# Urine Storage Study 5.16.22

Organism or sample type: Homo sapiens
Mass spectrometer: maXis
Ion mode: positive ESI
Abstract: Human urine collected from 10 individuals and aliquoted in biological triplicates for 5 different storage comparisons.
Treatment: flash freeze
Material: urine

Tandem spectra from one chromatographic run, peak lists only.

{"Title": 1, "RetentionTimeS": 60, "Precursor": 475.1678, "peaks": [[136.0599, 9999], [287.0987, 7577], [298.0953, 2634], [211.0585, 2082], [288.1034, 1211], [270.0737, 610], [123.0526, 449]]}

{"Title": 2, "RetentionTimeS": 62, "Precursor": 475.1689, "peaks": [[136.0605, 9999], [287.0997, 3606], [298.0950, 2234], [211.0591, 991], [137.0642, 585], [288.1063, 461], [270.0764, 445]]}

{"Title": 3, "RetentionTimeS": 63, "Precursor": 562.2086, "peaks": [[136.0604, 9999], [298.0965, 3776], [383.0824, 1072], [137.0624, 578], [295.1000, 509], [329.1341, 475], [339.0926, 455], [299.0971, 442], [287.1016, 434]]}

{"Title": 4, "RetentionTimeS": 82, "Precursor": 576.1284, "peaks": [[254.0332, 9999], [415.0801, 7441], [397.0696, 6010], [236.0219, 4360], [218.0112, 3164], [272.0441, 2771], [210.0433, 2561], [192.0305, 2334], [345.1114, 2325], [228.0531, 2214], [327.1017, 2171], [416.0852, 1850], [174.0210, 1820], [255.0378, 1300], [398.0715, 1188], [371.0911, 1051], [287.0984, 1017], [328.1033, 934]]}

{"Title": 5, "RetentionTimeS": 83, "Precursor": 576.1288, "peaks": [[254.0332, 9999], [415.0806, 9110], [236.0222, 6528], [397.0711, 5283], [210.0433, 3960], [218.0114, 3794], [327.1024, 2961], [192.0325, 2646], [228.0513, 2466], [345.1110, 2392], [272.0439, 2248], [174.0220, 1941], [416.0815, 1604], [353.0786, 1223], [309.0882, 1161], [255.0365, 946], [371.0949, 928], [398.0779, 884]]}

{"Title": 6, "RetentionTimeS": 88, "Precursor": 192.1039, "peaks": [[138.0648, 9999], [105.0343, 1328], [110.0672, 950], [123.0416, 774], [162.0549, 656], [146.0599, 640], [135.0451, 544], [83.0595, 491]]}

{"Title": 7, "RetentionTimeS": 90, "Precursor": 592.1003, "peaks": [[325.0617, 9999], [232.9841, 5873], [326.0641, 2624], [343.0706, 1357], [328.0501, 993], [118.0645, 980], [286.0520, 784], [323.0672, 751], [287.0980, 725], [268.0401, 691], [413.0437, 622], [341.0544, 580], [340.0499, 531], [327.0541, 527], [326.1208, 472], [324.0678, 438], [344.0791, 438], [208.0051, 422]]}

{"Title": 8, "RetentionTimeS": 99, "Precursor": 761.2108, "peaks": [[287.0999, 9999], [309.0809, 1800], [288.1002, 1163], [232.9845, 886], [553.1857, 624], [310.0842, 427]]}

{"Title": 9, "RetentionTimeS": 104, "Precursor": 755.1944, "peaks": [[277.0857, 9999], [567.1768, 8959], [259.0744, 5815], [287.0977, 3852], [344.1298, 3156], [479.2009, 2895], [491.0774, 2873], [568.1783, 2524], [339.0890, 1781], [278.0876, 1578], [523.1834, 1567], [321.0774, 1467], [509.0884, 940], [569.1859, 918], [480.2004, 700], [260.0774, 649], [462.1781, 649], [288.1027, 549]]}

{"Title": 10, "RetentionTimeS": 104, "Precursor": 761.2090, "peaks": [[287.0999, 9999], [309.0829, 1880], [288.1039, 1256], [232.9845, 1050]]}

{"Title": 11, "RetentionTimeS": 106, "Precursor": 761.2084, "peaks": [[287.1002, 9999], [309.0812, 1802], [288.1033, 1697], [232.9849, 836]]}

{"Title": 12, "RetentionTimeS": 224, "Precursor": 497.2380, "peaks": [[257.1898, 9999], [285.1842, 5781], [303.1950, 3496], [239.1793, 3469], [199.1478, 2649], [227.1424, 2267], [258.1938, 2215], [267.1204, 2162], [159.1158, 1399], [245.1532, 1391], [117.0679, 1206], [286.1868, 916], [141.0170, 915], [304.1992, 882], [240.1821, 731], [321.1105, 624], [268.1231, 516], [228.1447, 515]]}

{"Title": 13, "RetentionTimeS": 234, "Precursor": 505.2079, "peaks": [[329.1750, 9999], [293.1537, 2590], [330.1783, 2541], [147.0434, 2095], [311.1635, 1637], [141.0174, 1542], [307.1620, 920], [213.0895, 843], [331.1879, 537], [199.0775, 480], [251.1418, 425]]}

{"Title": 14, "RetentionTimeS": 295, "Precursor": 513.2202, "peaks": [[513.2208, 9999], [337.2354, 1972], [335.2188, 481], [336.2224, 475], [299.2383, 464], [338.2376, 405], [334.2325, 367], [281.2271, 262], [175.1533, 254], [250.1824, 251], [177.1261, 227]]}

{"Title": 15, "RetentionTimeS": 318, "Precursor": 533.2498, "peaks": [[309.0860, 9999], [443.1814, 6244], [353.1142, 2566], [310.0896, 2070], [265.0615, 1787], [327.0987, 1395], [146.0225, 1313], [444.1862, 1308], [117.0913, 930], [135.0984, 882], [190.0499, 529], [89.0602, 490], [533.2484, 448], [283.1050, 428]]}

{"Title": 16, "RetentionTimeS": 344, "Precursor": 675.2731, "peaks": [[380.2021, 9999], [499.2377, 3105], [381.2051, 2450], [338.1534, 1642], [556.2332, 1581], [500.2390, 1225], [406.1796, 1194], [346.1238, 781], [320.1419, 709], [538.2189, 610], [382.2049, 524], [557.2369, 503], [362.1885, 450], [407.1885, 415]]}

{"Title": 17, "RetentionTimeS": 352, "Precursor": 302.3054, "peaks": [[302.3057, 9999], [284.2924, 1794], [106.0847, 813], [88.0764, 468], [258.2818, 459]]}

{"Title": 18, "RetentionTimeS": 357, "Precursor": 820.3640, "peaks": [[820.3662, 9999], [686.2715, 553], [687.2736, 154]]}

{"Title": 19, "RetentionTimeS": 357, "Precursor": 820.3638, "peaks": [[820.3619, 9999], [686.2731, 582], [688.2804, 161]]}

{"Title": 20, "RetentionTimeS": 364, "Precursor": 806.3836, "peaks": [[806.3813, 9999], [672.2894, 673], [184.0581, 198]]}

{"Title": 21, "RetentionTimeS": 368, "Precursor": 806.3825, "peaks": [[806.3849, 9999], [672.2838, 324], [673.2884, 69], [691.3043, 54]]}

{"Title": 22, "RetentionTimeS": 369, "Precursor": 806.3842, "peaks": [[806.3842, 9999], [672.2888, 356], [673.2963, 134], [395.1814, 71], [646.3069, 70]]}

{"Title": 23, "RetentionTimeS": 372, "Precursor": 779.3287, "peaks": [[779.3282, 9999], [381.1786, 408], [645.2369, 292], [407.1566, 194], [421.1337, 160], [382.1747, 142]]}

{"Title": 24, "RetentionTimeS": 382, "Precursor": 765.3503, "peaks": [[765.3485, 9999], [407.1663, 491], [381.1804, 480], [631.2507, 409]]}

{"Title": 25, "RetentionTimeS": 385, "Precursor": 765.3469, "peaks": [[765.3464, 9999], [381.1796, 374], [407.1562, 330], [631.2556, 190], [649.2578, 102], [382.1913, 83], [632.2507, 69], [408.1635, 57]]}

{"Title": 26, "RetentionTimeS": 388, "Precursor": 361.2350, "peaks": [[361.2335, 9999], [299.1622, 1659], [249.1115, 551]]}

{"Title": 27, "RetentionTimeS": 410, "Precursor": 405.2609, "peaks": [[405.2596, 9999], [283.2627, 1581], [284.2695, 680], [293.1431, 475], [161.1294, 426], [171.0650, 420]]}

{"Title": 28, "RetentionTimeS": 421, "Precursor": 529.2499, "peaks": [[394.2185, 9999], [420.1966, 4301], [352.1712, 3884], [320.1449, 1866], [395.2197, 1562], [421.1993, 1372], [115.0756, 929], [362.1150, 803], [351.1616, 709], [408.1983, 607], [353.1714, 538], [238.1029, 525]]}

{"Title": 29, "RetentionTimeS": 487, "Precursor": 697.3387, "peaks": [[581.2428, 9999], [637.3058, 7812], [659.2875, 3576], [582.2460, 3305], [638.3093, 2890], [525.1797, 2303], [393.0856, 1559], [337.0225, 891], [660.2899, 860], [583.2493, 636], [526.1826, 579], [639.3113, 567]]}

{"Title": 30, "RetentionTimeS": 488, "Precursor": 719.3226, "peaks": [[659.2881, 9999], [660.2875, 2822], [717.2421, 1014], [661.2941, 707], [80.9469, 565]]}

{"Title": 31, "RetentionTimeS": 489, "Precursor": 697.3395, "peaks": [[581.2433, 9999], [637.3071, 7572], [659.2878, 3466], [525.1811, 2973], [582.2477, 2944], [638.3091, 2546], [393.0876, 1947], [337.0230, 1125], [660.2899, 1048], [526.1859, 900], [639.3154, 680], [583.2474, 614]]}

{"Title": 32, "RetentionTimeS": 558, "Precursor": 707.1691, "peaks": [[707.1696, 9999], [357.0669, 561], [361.0273, 472], [223.0621, 373], [299.0621, 361], [355.0677, 341], [225.0612, 307], [167.0500, 242], [300.0568, 229], [301.0602, 228], [373.0980, 224], [197.0782, 189], [431.0909, 182], [341.0185, 174], [356.0695, 172], [371.0950, 170], [184.0632, 167], [287.0038, 162]]}

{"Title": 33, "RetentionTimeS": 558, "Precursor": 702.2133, "peaks": [[355.0701, 9999], [359.0273, 3340], [223.0630, 3032], [356.0669, 2810], [285.0097, 2727], [371.1007, 2539], [299.0609, 2440], [357.0666, 1627], [225.0432, 1559], [281.0526, 1398], [300.0632, 1310], [73.0469, 1180], [429.0858, 1095], [360.0260, 908], [297.0867, 781], [184.0724, 774], [286.0081, 743], [197.0799, 720]]}

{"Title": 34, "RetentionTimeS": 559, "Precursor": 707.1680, "peaks": [[707.1712, 9999], [184.0716, 815], [357.0675, 677], [223.0628, 623], [211.0927, 490], [373.1020, 428], [137.0558, 411], [300.0566, 387], [285.0037, 378], [209.0809, 349], [251.0844, 349], [360.0258, 320], [250.1804, 316], [432.0893, 316]]}

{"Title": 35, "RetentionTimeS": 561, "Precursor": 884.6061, "peaks": [[884.6089, 9999], [881.5701, 92], [365.1079, 78], [251.1252, 60]]}

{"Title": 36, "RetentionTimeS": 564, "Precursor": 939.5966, "peaks": [[939.5970, 9999], [937.5762, 300], [528.3029, 297], [472.2438, 245], [416.1787, 161], [527.3045, 161], [415.1777, 159], [582.2429, 157], [529.3045, 133], [471.2378, 129], [638.3052, 126], [473.2437, 123], [219.1738, 122], [564.2303, 118], [676.3538, 92], [581.2323, 89], [750.4337, 88], [620.2875, 76]]}

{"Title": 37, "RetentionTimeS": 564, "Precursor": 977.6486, "peaks": [[527.2993, 9999], [415.1748, 7787], [471.2366, 7738], [581.2371, 4487], [637.3000, 3581], [693.3633, 3093], [528.3029, 2986], [563.2264, 2348], [731.4163, 2230], [472.2389, 2192], [749.4257, 2040], [416.1774, 1813], [675.3508, 1805], [619.2911, 1752], [582.2406, 1307], [694.3647, 1258], [638.3062, 1083], [583.3613, 1080]]}

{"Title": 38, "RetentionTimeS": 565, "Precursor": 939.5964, "peaks": [[939.5969, 9999], [937.5815, 1183], [528.3065, 316], [472.2406, 262], [416.1766, 261], [527.3018, 231], [471.2381, 219], [582.2438, 149], [219.1748, 122], [529.3061, 112], [661.4050, 107], [415.1802, 99], [473.2425, 98], [732.4293, 83], [937.4622, 81], [179.1034, 78], [123.0405, 78], [564.2230, 78]]}

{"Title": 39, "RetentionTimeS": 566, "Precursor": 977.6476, "peaks": [[471.2366, 9999], [527.2996, 9940], [415.1731, 7861], [581.2382, 4885], [637.3013, 3481], [528.3026, 2832], [416.1784, 2331], [731.4186, 2159], [582.2361, 2099], [472.2383, 2023], [638.3020, 1791], [675.3552, 1791], [693.3636, 1752], [732.4214, 1587], [563.2311, 1539], [749.4226, 1443], [619.2900, 1435], [583.3670, 1351]]}

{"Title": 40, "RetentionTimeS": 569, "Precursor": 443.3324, "peaks": [[443.3351, 9999], [123.0416, 1848], [165.0898, 961], [181.0860, 749], [121.0625, 735], [111.0801, 706], [237.1411, 699], [441.2949, 691], [197.0767, 684], [221.1125, 626], [315.1765, 604], [138.0625, 597]]}

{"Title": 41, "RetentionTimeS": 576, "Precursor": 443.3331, "peaks": [[443.3340, 9999], [123.0414, 934], [125.0191, 698], [121.0617, 679], [441.2398, 679], [315.1710, 635], [137.0565, 604], [179.0729, 561], [223.0882, 554], [237.1098, 554], [255.1202, 548], [181.0777, 517], [233.1890, 498]]}

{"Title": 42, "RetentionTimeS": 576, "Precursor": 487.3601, "peaks": [[487.3651, 9999], [209.0773, 1183], [123.0412, 1056], [179.1056, 702], [221.1140, 673], [197.0760, 609], [277.2169, 595], [137.0536, 553], [484.4662, 539]]}

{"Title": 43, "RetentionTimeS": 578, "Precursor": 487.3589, "peaks": [[487.3597, 9999], [209.0793, 1183], [123.0413, 1011], [223.0940, 853], [197.0779, 747], [165.0882, 562], [121.0663, 535]]}

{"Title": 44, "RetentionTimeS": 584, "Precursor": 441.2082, "peaks": [[121.0640, 9999], [123.0390, 8207], [181.0822, 6342], [253.1417, 5605], [195.0962, 5292], [441.2108, 4785], [133.0837, 3813], [283.1158, 3735], [438.2149, 3579], [197.0790, 3462]]}

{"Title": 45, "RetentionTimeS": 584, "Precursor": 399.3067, "peaks": [[399.3066, 9999], [340.3541, 3115], [121.0634, 2079], [165.0906, 1850], [123.0395, 1258], [341.3604, 1164], [227.1242, 962], [179.0671, 861], [195.0966, 781], [233.1915, 774], [223.0944, 700], [137.0554, 666], [295.1519, 612], [109.0980, 558], [107.0813, 525], [137.1300, 511]]}

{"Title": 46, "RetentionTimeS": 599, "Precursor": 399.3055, "peaks": [[399.3079, 9999], [121.0617, 1462], [165.0899, 1431], [271.1558, 694], [209.0824, 657], [193.0806, 635], [255.1200, 530], [123.0441, 524], [89.0571, 482], [267.1177, 471], [233.1865, 461], [338.3440, 456], [340.3596, 450], [109.1003, 434], [321.3127, 408]]}

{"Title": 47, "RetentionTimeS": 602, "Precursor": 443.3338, "peaks": [[443.3342, 9999], [123.0402, 1175], [181.0810, 1061], [165.0893, 720], [193.0834, 499], [311.1475, 473], [441.2024, 442], [183.0644, 420], [95.0845, 367], [441.2457, 362], [123.0802, 340], [233.1883, 340], [237.1097, 336], [251.1249, 336], [279.1200, 336]]}

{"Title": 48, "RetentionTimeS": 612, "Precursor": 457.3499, "peaks": [[457.3504, 9999], [123.0401, 1000], [181.0824, 716], [137.0529, 656], [121.0625, 634], [237.1114, 618], [253.1409, 612], [114.0641, 503], [115.0777, 497], [195.0984, 497], [253.1017, 492], [263.1303, 426], [97.0633, 421]]}

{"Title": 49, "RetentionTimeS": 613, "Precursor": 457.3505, "peaks": [[457.3501, 9999], [123.0403, 1904], [197.0812, 1352], [137.0565, 1028], [455.2183, 781], [251.1238, 737], [193.0838, 679], [311.1490, 590], [325.1654, 546], [209.0723, 514], [195.1019, 495], [237.1110, 495]]}

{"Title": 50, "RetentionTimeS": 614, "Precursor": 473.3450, "peaks": [[473.3463, 9999], [197.0793, 831], [153.0525, 672], [209.0753, 666], [123.0395, 615], [253.1037, 590], [311.1535, 590], [150.0677, 545], [207.0665, 507], [471.3296, 507]]}

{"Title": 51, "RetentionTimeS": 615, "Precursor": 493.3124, "peaks": [[493.3134, 9999], [123.0394, 1617], [251.1229, 841], [193.0825, 784], [491.3026, 762], [491.3728, 762], [491.2751, 683], [165.0866, 611], [251.0861, 568], [403.3056, 554], [179.0661, 546]]}

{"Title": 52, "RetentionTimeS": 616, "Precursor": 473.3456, "peaks": [[473.3439, 9999], [123.0398, 1055], [237.1051, 597], [195.0973, 533], [209.0795, 496], [283.1074, 469], [197.0798, 442]]}

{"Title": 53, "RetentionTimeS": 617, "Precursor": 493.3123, "peaks": [[493.3144, 9999], [491.3109, 1043], [123.0411, 853], [491.3753, 781], [177.0846, 773], [181.0826, 744], [191.0662, 722], [251.0901, 693], [491.2670, 685], [207.0969, 649], [223.0942, 635], [197.0790, 620], [137.0588, 554]]}

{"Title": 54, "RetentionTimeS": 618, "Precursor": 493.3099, "peaks": [[493.3118, 9999], [123.0390, 1182], [233.1139, 840], [137.0550, 799], [133.1006, 663], [97.0686, 649], [267.1138, 622], [491.3272, 601], [197.0798, 595], [181.0847, 588], [203.1056, 588], [179.0652, 581], [491.2335, 567], [191.0724, 540], [237.1072, 519]]}

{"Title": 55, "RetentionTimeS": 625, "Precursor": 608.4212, "peaks": [[608.4197, 9999], [605.4252, 4194], [606.4215, 2160], [362.2382, 822], [137.0569, 718], [351.1803, 613], [295.1564, 606], [101.0595, 550]]}

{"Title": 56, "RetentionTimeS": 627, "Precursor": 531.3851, "peaks": [[531.3848, 9999], [123.0404, 973], [123.0794, 738], [529.4575, 649], [529.2618, 576], [253.1377, 486], [193.0820, 481], [285.1303, 453], [281.0961, 436]]}

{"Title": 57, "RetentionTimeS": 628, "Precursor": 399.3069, "peaks": [[399.3068, 9999], [121.0636, 2612], [165.0910, 986], [181.0832, 677], [123.0385, 669], [271.1503, 655], [111.0784, 532], [93.0676, 488], [233.1847, 457], [340.3568, 409], [197.0805, 400], [133.0835, 339]]}

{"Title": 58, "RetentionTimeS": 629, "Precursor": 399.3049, "peaks": [[399.3073, 9999], [121.0630, 1661], [271.1541, 1052], [165.0878, 997], [89.0591, 536], [193.0803, 526], [137.0950, 466], [107.0862, 382], [123.0785, 382], [397.1830, 382], [93.0702, 377]]}

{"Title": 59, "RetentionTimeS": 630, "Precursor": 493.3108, "peaks": [[493.3107, 9999], [123.0397, 1454], [97.0643, 912], [491.3190, 759], [237.1048, 689], [491.2848, 633], [235.1246, 598], [249.1138, 598], [208.1032, 557], [490.3394, 543], [419.2780, 529]]}

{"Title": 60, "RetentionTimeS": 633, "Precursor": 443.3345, "peaks": [[443.3355, 9999], [123.0424, 1037], [137.0558, 343], [181.0841, 303], [221.1151, 282], [133.0848, 280], [209.0773, 259], [223.0984, 259], [121.0644, 245], [193.0851, 239], [441.2065, 233], [237.1036, 231], [197.0741, 219], [441.2404, 219]]}

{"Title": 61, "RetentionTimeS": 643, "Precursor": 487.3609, "peaks": [[487.3606, 9999], [133.0842, 610], [209.0737, 538], [123.0782, 512], [193.1198, 385], [485.3506, 360], [279.1620, 347]]}

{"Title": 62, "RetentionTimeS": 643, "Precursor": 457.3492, "peaks": [[457.3484, 9999], [123.0418, 1824], [223.0912, 949], [137.0569, 875], [455.2204, 861], [209.0719, 538], [123.0797, 525]]}

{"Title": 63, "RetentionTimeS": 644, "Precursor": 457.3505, "peaks": [[457.3503, 9999], [123.0408, 1223], [455.2155, 521], [181.0821, 444], [195.0976, 439], [209.0773, 439], [193.0816, 422]]}

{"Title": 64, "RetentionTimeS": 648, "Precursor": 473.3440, "peaks": [[473.3446, 9999], [471.3276, 752], [123.0416, 593], [165.0536, 570], [267.1178, 433]]}

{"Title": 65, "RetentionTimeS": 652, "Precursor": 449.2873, "peaks": [[449.2879, 9999], [337.1606, 353], [447.2901, 294], [156.0733, 260], [177.0867, 218], [181.0849, 190], [446.2746, 179]]}

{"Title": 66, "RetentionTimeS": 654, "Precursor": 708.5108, "peaks": [[607.3900, 9999], [551.3281, 9984], [663.4518, 9096], [495.2646, 8158], [608.3926, 4152], [552.3301, 4023], [664.4556, 3842], [496.2669, 2802], [708.5096, 2780], [439.2009, 1489], [665.4554, 1087], [609.3981, 797], [553.3351, 745], [497.2706, 439]]}

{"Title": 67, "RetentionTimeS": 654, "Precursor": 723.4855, "peaks": [[685.4348, 9999], [551.3270, 8354], [607.3898, 8344], [495.2649, 6899], [663.4531, 6059], [686.4385, 3296], [608.3941, 3105], [552.3311, 3069], [664.4567, 2563], [496.2684, 2129], [439.2021, 1106], [609.3967, 687], [553.3342, 609], [665.4613, 583]]}

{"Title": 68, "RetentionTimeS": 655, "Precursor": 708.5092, "peaks": [[607.3885, 9999], [551.3260, 9628], [495.2643, 9574], [663.4507, 8305], [608.3922, 4033], [664.4548, 3669], [552.3279, 3457], [496.2668, 2937], [708.5097, 2580], [439.2011, 1720], [553.3308, 920], [609.3953, 873], [665.4567, 754], [497.2721, 587]]}

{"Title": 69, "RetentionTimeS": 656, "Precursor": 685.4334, "peaks": [[685.4333, 9999], [497.2672, 51]]}

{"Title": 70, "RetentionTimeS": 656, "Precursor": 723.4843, "peaks": [[685.4321, 9999], [607.3883, 6039], [551.3267, 5815], [495.2631, 5698], [686.4351, 3220], [663.4512, 3203], [552.3293, 2673], [608.3911, 1985], [496.2684, 1974], [664.4530, 1802], [439.2023, 989]]}

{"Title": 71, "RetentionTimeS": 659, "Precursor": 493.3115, "peaks": [[493.3121, 9999], [223.0917, 1086], [123.0403, 851], [193.0828, 546], [211.0946, 502], [251.0959, 491], [265.1013, 464], [249.1175, 442], [261.1085, 442], [491.3060, 437], [237.0742, 420], [318.7896, 420]]}

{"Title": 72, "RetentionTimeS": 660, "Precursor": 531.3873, "peaks": [[531.3853, 9999], [529.4285, 795], [529.3784, 769], [123.0391, 664], [137.0558, 560], [237.1111, 397]]}

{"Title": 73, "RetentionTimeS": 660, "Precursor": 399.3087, "peaks": [[399.3076, 9999], [121.0624, 1420], [165.0896, 833], [123.0412, 729], [271.1533, 663], [89.0588, 537], [197.0774, 537], [251.1271, 515], [205.0785, 455], [209.0797, 422], [227.1261, 422]]}

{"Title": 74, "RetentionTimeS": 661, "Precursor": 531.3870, "peaks": [[531.3847, 9999], [529.4269, 610], [197.0777, 586], [529.3712, 500], [325.1629, 485], [123.0415, 475], [237.1066, 432], [133.0874, 423], [181.0809, 413], [163.0736, 365]]}
